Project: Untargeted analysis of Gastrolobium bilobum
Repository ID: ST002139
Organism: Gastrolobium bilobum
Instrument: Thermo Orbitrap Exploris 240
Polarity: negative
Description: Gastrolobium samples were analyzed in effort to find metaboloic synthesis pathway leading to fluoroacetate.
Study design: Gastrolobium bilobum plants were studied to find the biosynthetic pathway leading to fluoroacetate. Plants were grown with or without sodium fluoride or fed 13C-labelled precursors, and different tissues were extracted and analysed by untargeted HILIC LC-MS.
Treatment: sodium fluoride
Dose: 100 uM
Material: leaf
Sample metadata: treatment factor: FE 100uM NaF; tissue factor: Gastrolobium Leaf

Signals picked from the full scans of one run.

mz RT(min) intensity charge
372.0214 2.03 6.6e4 -
294.0444 2.03 5.0e4 -
390.0008 2.04 8.5e4 -
193.0354 2.04 7.1e4 -
461.1511 2.04 1.4e5 -
269.0879 2.04 8.7e4 -
210.9835 2.04 5.4e4 -
319.0650 2.04 5.2e4 -
307.0525 2.05 6.0e4 -
217.0830 2.05 2.7e5 -
191.0649 2.05 1.7e5 -
463.0058 2.05 7.2e4 -
271.0681 2.05 5.4e4 -
344.0402 2.05 5.1e5 1
363.0910 2.05 1.2e5 -
349.0753 2.05 1.1e5 -
239.0650 2.05 8.9e4 -
93.0079 2.05 5.4e5 -
288.9546 2.05 1.7e5 -
393.1016 2.05 5.5e4 -
347.0594 2.05 5.3e4 -
290.9525 2.06 1.3e5 -
249.0147 2.06 9.3e4 -
289.0398 2.06 9.0e4 -
227.0534 2.06 6.0e4 -
275.0175 2.06 5.7e4 -
327.0310 2.06 4.9e5 1
395.0184 2.06 1.8e5 -
399.9715 2.06 1.2e5 -
467.9593 2.06 6.2e4 -
371.1196 2.06 1.7e5 -
365.0213 2.06 5.8e4 -
426.9558 2.06 5.3e4 -
421.0756 2.06 5.2e4 -
193.0601 2.06 3.3e5 -
191.0676 2.06 1.8e5 -
290.9810 2.06 1.6e5 -
260.0469 2.06 1.5e5 -
365.0723 2.06 1.0e5 -
227.0561 2.06 8.3e4 -
473.0890 2.06 7.6e4 -
254.0518 2.07 1.6e5 -
358.9686 2.07 7.4e4 -
299.9192 2.07 3.8e5 1
59.2417 2.07 2.0e5 -
342.0741 2.07 1.5e5 -
355.0459 2.07 6.5e4 -
160.0615 2.07 7.0e4 -
146.0346 2.07 5.5e4 -
233.9298 2.08 4.8e5 -
157.9314 2.08 8.9e4 -
357.1039 2.08 7.7e4 -
509.0213 2.08 6.6e4 -
475.1305 2.08 4.3e5 1
188.9416 2.08 2.4e5 -
482.0371 2.08 2.2e5 -
267.9530 2.08 1.1e5 -
186.9342 2.08 1.1e5 -
189.9403 2.08 9.7e4 -
68.9958 2.08 9.0e4 -
175.9418 2.08 8.6e4 -
143.9520 2.08 7.6e4 -
129.9363 2.08 7.4e4 -
551.1829 2.08 4.3e5 1
521.1723 2.08 4.1e5 1
550.0245 2.08 2.2e5 -
447.1356 2.08 1.6e5 -
249.9422 2.08 1.3e5 -
59.3534 2.08 1.1e5 -
203.9367 2.08 9.8e4 -
436.0315 2.08 9.0e4 -
59.2419 2.08 6.0e5 -
477.1463 2.08 5.6e5 1
505.0990 2.08 4.0e5 1
683.2249 2.08 2.9e5 1
50.5672 2.08 1.6e5 -
400.0920 2.08 1.5e5 -
642.0356 2.08 1.4e5 -
409.0968 2.08 7.2e4 -
237.0251 2.08 5.0e4 -
729.2303 2.09 1.6e5 -
173.9262 2.09 1.5e5 -
441.0337 2.09 1.1e5 -
355.1246 2.09 8.2e4 -
469.1175 2.09 1.8e5 -
305.0126 2.09 1.7e5 -
66.0098 2.09 1.1e5 -
431.1407 2.09 1.0e5 -
184.9927 2.09 6.0e4 -
347.8323 2.09 5.1e4 -
401.1302 2.09 5.3e5 1
523.0891 2.09 1.9e5 1
601.1600 2.09 1.7e5 -
547.1880 2.09 6.2e5 1
418.1202 2.09 2.2e5 -
591.0764 2.09 4.9e4 -
254.0154 2.10 1.2e5 -
146.0346 2.10 6.1e4 -
132.8678 2.10 5.1e5 -
395.0186 2.10 1.4e5 -
136.8630 2.10 1.4e5 -
367.9066 2.10 1.2e5 -
358.9684 2.10 9.6e4 -
316.9478 2.10 8.4e4 -
197.9632 2.10 5.4e4 -
134.8652 2.10 3.5e5 -
327.0311 2.10 3.5e5 1
427.1078 2.10 2.0e5 -
399.9717 2.10 1.0e5 -
359.1198 2.10 2.7e5 -
376.1097 2.10 1.6e5 -
290.9812 2.10 1.2e5 -
68.9959 2.10 8.1e4 -
349.0904 2.10 7.9e4 -
146.9659 2.10 6.7e4 -
210.9834 2.10 6.3e4 -
281.0878 2.11 3.2e5 -
273.9786 2.11 2.1e5 -
349.0752 2.11 1.1e5 -
473.0887 2.11 5.7e4 -
371.1195 2.11 3.7e5 -
365.0725 2.11 1.0e5 -
215.0328 2.11 5.0e4 -
93.0078 2.11 4.8e5 -
313.1137 2.11 2.0e5 -
225.0616 2.11 1.6e5 -
127.0513 2.11 7.2e4 -
213.0494 2.11 4.9e5 -
359.1071 2.11 3.4e5 -
281.0368 2.11 2.0e5 -
331.9956 2.11 1.9e5 -
381.1011 2.11 9.7e4 -
427.0938 2.11 8.7e4 -
182.9990 2.11 5.2e4 -
230.9982 2.12 5.9e4 -
180.9731 2.12 5.8e4 -
272.0867 2.12 9.3e4 -
365.0213 2.12 7.2e4 -
363.0907 2.12 5.8e4 -
547.1880 2.12 1.7e5 -
347.0594 2.12 1.2e5 -
68.9959 2.12 6.8e4 -
245.0430 2.12 5.4e5 -
244.9634 2.12 4.2e5 -
318.0807 2.12 3.7e5 -
345.0916 2.12 1.2e5 -
240.0102 2.12 1.1e5 -
172.0228 2.13 3.5e5 -
231.0600 2.13 2.0e5 -
290.9524 2.13 1.4e5 -
185.9474 2.13 1.3e5 -
207.0512 2.13 6.0e4 -
311.0224 2.13 1.8e5 -
389.0929 2.13 1.6e5 -
258.0706 2.13 1.4e5 -
236.0776 2.13 1.1e5 -
267.9528 2.13 1.1e5 -
302.0718 2.13 1.0e5 -
231.9193 2.13 8.3e4 -
357.1040 2.13 5.1e5 1
355.0458 2.13 3.6e5 -
243.0346 2.13 3.5e5 -
401.1302 2.13 3.1e5 -
327.0936 2.13 2.9e5 -
448.0314 2.13 1.6e5 -
414.0108 2.13 8.8e4 -
441.0721 2.13 8.6e4 -
189.0404 2.13 6.6e4 -
301.9484 2.13 1.9e5 -
231.9450 2.13 1.1e5 -
157.9314 2.13 1.1e5 -
227.0606 2.13 9.6e4 -
377.0569 2.13 6.1e4 -
338.0551 2.13 5.6e4 -
274.9726 2.14 2.0e5 -
173.0091 2.14 1.9e5 -
238.0429 2.14 1.7e5 -
309.0687 2.14 1.5e5 -
571.1199 2.14 1.3e5 -
391.8711 2.14 9.2e4 -
143.9520 2.14 9.1e4 -
341.0957 2.14 7.5e4 -
549.1383 2.14 3.6e5 -
425.0758 2.14 3.0e5 1
209.0303 2.14 1.9e5 -
158.0207 2.14 1.2e5 -
306.0523 2.14 1.1e5 -
391.1054 2.14 7.4e4 -
438.1112 2.14 3.2e5 -
89.0356 2.14 3.1e5 -
317.0100 2.14 1.3e5 -
68.0016 2.14 1.1e5 -
141.9364 2.14 6.5e4 -
389.0578 2.14 6.4e4 -
307.1008 2.14 2.4e5 -
493.0738 2.14 1.3e5 -
176.0443 2.14 1.1e5 -
115.0150 2.14 9.5e4 -
111.0087 2.14 8.0e4 -
349.0363 2.14 6.0e4 -
